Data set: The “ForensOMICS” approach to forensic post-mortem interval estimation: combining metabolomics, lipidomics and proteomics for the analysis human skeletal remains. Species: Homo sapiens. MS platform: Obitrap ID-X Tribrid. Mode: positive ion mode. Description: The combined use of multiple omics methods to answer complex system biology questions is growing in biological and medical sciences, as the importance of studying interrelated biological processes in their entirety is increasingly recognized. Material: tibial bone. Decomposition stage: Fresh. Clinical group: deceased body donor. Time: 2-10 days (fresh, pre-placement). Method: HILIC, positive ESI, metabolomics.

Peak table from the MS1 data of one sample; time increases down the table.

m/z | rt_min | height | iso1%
266.110 | 4.64 | 6.8e4 | -
273.191 | 4.65 | 1.8e5 | 15
244.128 | 4.65 | 5.6e4 | -
173.462 | 4.66 | 1.3e5 | -
422.200 | 4.66 | 5.4e4 | -
181.058 | 4.66 | 5.1e4 | -
159.076 | 4.66 | 4.0e4 | -
285.155 | 4.67 | 4.2e4 | -
397.207 | 4.68 | 5.8e4 | -
400.218 | 4.68 | 5.3e4 | -
456.184 | 4.68 | 4.3e4 | -
379.161 | 4.68 | 4.2e4 | -
170.128 | 4.69 | 2.5e5 | -
199.071 | 4.69 | 6.4e4 | -
666.129 | 4.69 | 5.8e4 | -
110.071 | 4.69 | 4.2e4 | -
307.137 | 4.69 | 4.2e4 | -
779.047 | 4.69 | 4.1e4 | -
745.585 | 4.69 | 4.1e4 | -
238.079 | 4.71 | 2.9e5 | -
355.161 | 4.71 | 1.4e5 | 18
216.097 | 4.71 | 9.0e4 | -
558.916 | 4.71 | 4.1e4 | -
377.143 | 4.73 | 9.1e4 | -
206.039 | 4.74 | 1.4e5 | -
636.444 | 4.74 | 7.6e4 | -
389.090 | 4.74 | 6.6e4 | -
170.092 | 4.74 | 5.2e4 | -
761.539 | 4.74 | 4.5e4 | -
292.126 | 4.74 | 4.5e4 | -
543.339 | 4.74 | 4.4e4 | -
363.165 | 4.75 | 6.3e4 | -
309.095 | 4.76 | 4.4e4 | -
254.113 | 4.77 | 2.7e5 | 15
316.197 | 4.77 | 5.2e4 | -
226.118 | 4.78 | 7.2e4 | -
371.192 | 4.78 | 4.5e4 | -
492.244 | 4.79 | 2.2e5 | 21
271.139 | 4.79 | 1.1e5 | -
130.097 | 4.79 | 1.0e5 | -
183.076 | 4.79 | 7.6e4 | -
329.192 | 4.79 | 5.5e4 | -
655.078 | 4.79 | 4.3e4 | -
554.392 | 4.81 | 7.2e4 | -
665.795 | 4.81 | 4.8e4 | -
841.521 | 4.83 | 7.2e4 | -
519.041 | 4.83 | 4.6e4 | -
192.112 | 4.84 | 2.0e5 | 10
256.128 | 4.84 | 4.5e4 | -
776.484 | 4.84 | 4.3e4 | -
217.105 | 4.84 | 4.2e4 | -
886.049 | 4.84 | 4.1e4 | -
305.302 | 4.84 | 4.1e4 | -
166.072 | 4.84 | 1.6e5 | -
129.085 | 4.84 | 1.4e5 | -
863.535 | 4.84 | 4.7e4 | 67
798.501 | 4.84 | 4.4e4 | -
946.150 | 4.84 | 4.4e4 | -
245.160 | 4.84 | 4.2e4 | -
173.460 | 4.85 | 2.1e5 | -
312.154 | 4.85 | 1.2e5 | -
137.058 | 4.85 | 7.7e4 | -
442.229 | 4.85 | 7.3e4 | -
627.435 | 4.85 | 5.3e4 | -
179.063 | 4.85 | 4.2e4 | -
145.133 | 4.85 | 4.2e4 | -
105.065 | 4.85 | 4.1e4 | -
351.163 | 4.86 | 2.0e5 | 13
311.170 | 4.86 | 9.3e4 | -
129.078 | 4.86 | 4.6e4 | -
111.055 | 4.86 | 4.3e4 | -
519.375 | 4.86 | 4.1e4 | -
479.642 | 4.90 | 4.2e4 | -
173.462 | 4.91 | 1.7e5 | -
199.107 | 4.91 | 5.7e4 | -
267.105 | 4.92 | 1.8e5 | -
212.102 | 4.92 | 1.2e5 | -
171.123 | 4.92 | 1.0e5 | -
228.097 | 4.92 | 9.4e4 | -
538.344 | 4.92 | 8.9e4 | -
213.086 | 4.92 | 4.4e4 | -
185.091 | 4.92 | 4.2e4 | -
245.185 | 4.93 | 5.2e4 | -
245.124 | 4.93 | 4.6e4 | -
117.138 | 4.93 | 4.3e4 | -
252.095 | 4.94 | 1.6e5 | -
279.169 | 4.94 | 9.0e4 | -
523.668 | 4.94 | 8.2e4 | -
330.165 | 4.94 | 7.9e4 | -
328.266 | 4.94 | 6.0e4 | -
887.607 | 4.94 | 5.2e4 | -
492.376 | 4.94 | 4.9e4 | -
655.413 | 4.94 | 4.6e4 | -
206.045 | 4.94 | 4.5e4 | -
651.788 | 4.94 | 4.4e4 | -
174.123 | 4.95 | 2.2e5 | -
139.086 | 4.95 | 6.5e4 | -
184.063 | 4.96 | 1.5e5 | -
131.081 | 4.96 | 4.6e4 | -
564.070 | 4.98 | 5.2e4 | -
968.163 | 4.98 | 4.0e4 | -
479.642 | 4.99 | 4.0e4 | -
848.513 | 5.00 | 6.5e4 | -
482.323 | 5.01 | 6.9e4 | -
270.144 | 5.02 | 7.6e4 | -
173.463 | 5.03 | 7.0e4 | -
143.117 | 5.04 | 5.9e4 | -
297.155 | 5.05 | 6.0e4 | -
519.041 | 5.05 | 5.2e4 | -
427.229 | 5.06 | 7.3e4 | -
626.061 | 5.06 | 6.5e4 | -
261.130 | 5.06 | 4.9e4 | -
319.137 | 5.06 | 4.4e4 | -
592.316 | 5.07 | 8.2e4 | -
297.242 | 5.07 | 4.0e4 | -
475.217 | 5.09 | 8.0e4 | -
449.211 | 5.09 | 7.4e4 | -
597.045 | 5.09 | 6.5e4 | -
779.047 | 5.09 | 4.7e4 | -
173.461 | 5.10 | 2.7e5 | -
514.226 | 5.10 | 2.3e5 | 19
181.009 | 5.10 | 2.0e5 | -
478.190 | 5.10 | 1.8e5 | 19
456.208 | 5.10 | 1.1e5 | -
273.083 | 5.10 | 1.1e5 | -
550.919 | 5.10 | 5.8e4 | -
400.218 | 5.10 | 5.3e4 | -
377.326 | 5.10 | 5.0e4 | -
650.264 | 5.10 | 4.2e4 | -
138.042 | 5.11 | 3.2e5 | -
160.024 | 5.11 | 5.8e4 | -
627.100 | 5.11 | 5.7e4 | -
258.952 | 5.11 | 5.4e4 | -
267.144 | 5.11 | 4.5e4 | -
593.319 | 5.11 | 4.2e4 | -
341.181 | 5.11 | 4.2e4 | -
175.001 | 5.12 | 1.4e5 | -
137.498 | 5.12 | 4.9e4 | -
136.595 | 5.12 | 4.7e4 | -
467.802 | 5.12 | 4.2e4 | -
317.047 | 5.13 | 7.9e4 | -
564.070 | 5.13 | 4.2e4 | -
281.967 | 5.14 | 4.8e4 | -
173.461 | 5.15 | 2.3e5 | -
137.052 | 5.15 | 1.3e5 | -
250.104 | 5.15 | 1.1e5 | -
137.053 | 5.15 | 8.8e4 | -
549.061 | 5.16 | 1.4e5 | -
272.086 | 5.17 | 1.5e5 | -
642.110 | 5.17 | 4.3e4 | -
554.392 | 5.17 | 5.7e4 | -
113.723 | 5.17 | 5.3e4 | -
539.717 | 5.18 | 5.2e4 | -
924.640 | 5.18 | 5.1e4 | -
548.290 | 5.19 | 1.3e5 | -
638.972 | 5.19 | 1.0e5 | -
700.555 | 5.19 | 1.0e5 | 41
536.402 | 5.19 | 8.3e4 | -
393.209 | 5.19 | 8.0e4 | -
565.360 | 5.19 | 6.9e4 | -
349.183 | 5.19 | 6.6e4 | -
965.714 | 5.19 | 5.7e4 | -
888.109 | 5.19 | 5.1e4 | -
325.150 | 5.19 | 4.7e4 | -
598.419 | 5.19 | 4.5e4 | -
584.471 | 5.19 | 4.2e4 | -
115.063 | 5.20 | 3.0e5 | -
777.543 | 5.20 | 3.0e5 | -
836.086 | 5.20 | 2.9e5 | -
491.373 | 5.20 | 2.4e5 | -
483.376 | 5.20 | 2.2e5 | -
772.613 | 5.20 | 2.1e5 | -
249.106 | 5.20 | 1.8e5 | -
578.077 | 5.20 | 1.8e5 | -
621.893 | 5.20 | 1.8e5 | -
293.121 | 5.20 | 1.7e5 | -
271.139 | 5.20 | 1.6e5 | -
289.046 | 5.20 | 1.6e5 | -
622.103 | 5.20 | 1.5e5 | -
684.561 | 5.20 | 1.5e5 | -
555.352 | 5.20 | 1.4e5 | -
423.274 | 5.20 | 1.4e5 | -
174.123 | 5.20 | 1.4e5 | -
797.998 | 5.20 | 1.4e5 | -
597.750 | 5.20 | 1.3e5 | -
611.052 | 5.20 | 1.1e5 | 59
636.779 | 5.20 | 1.0e5 | 69
371.227 | 5.20 | 9.8e4 | -
665.795 | 5.20 | 9.3e4 | 109
511.827 | 5.20 | 9.2e4 | -
583.743 | 5.20 | 8.8e4 | -
568.477 | 5.20 | 8.6e4 | -
885.548 | 5.20 | 8.4e4 | -
291.044 | 5.20 | 8.3e4 | -
114.410 | 5.20 | 8.1e4 | -
572.932 | 5.20 | 8.0e4 | -
113.724 | 5.20 | 7.7e4 | -
732.460 | 5.20 | 7.6e4 | -
437.235 | 5.20 | 7.2e4 | -
757.034 | 5.20 | 6.5e4 | -
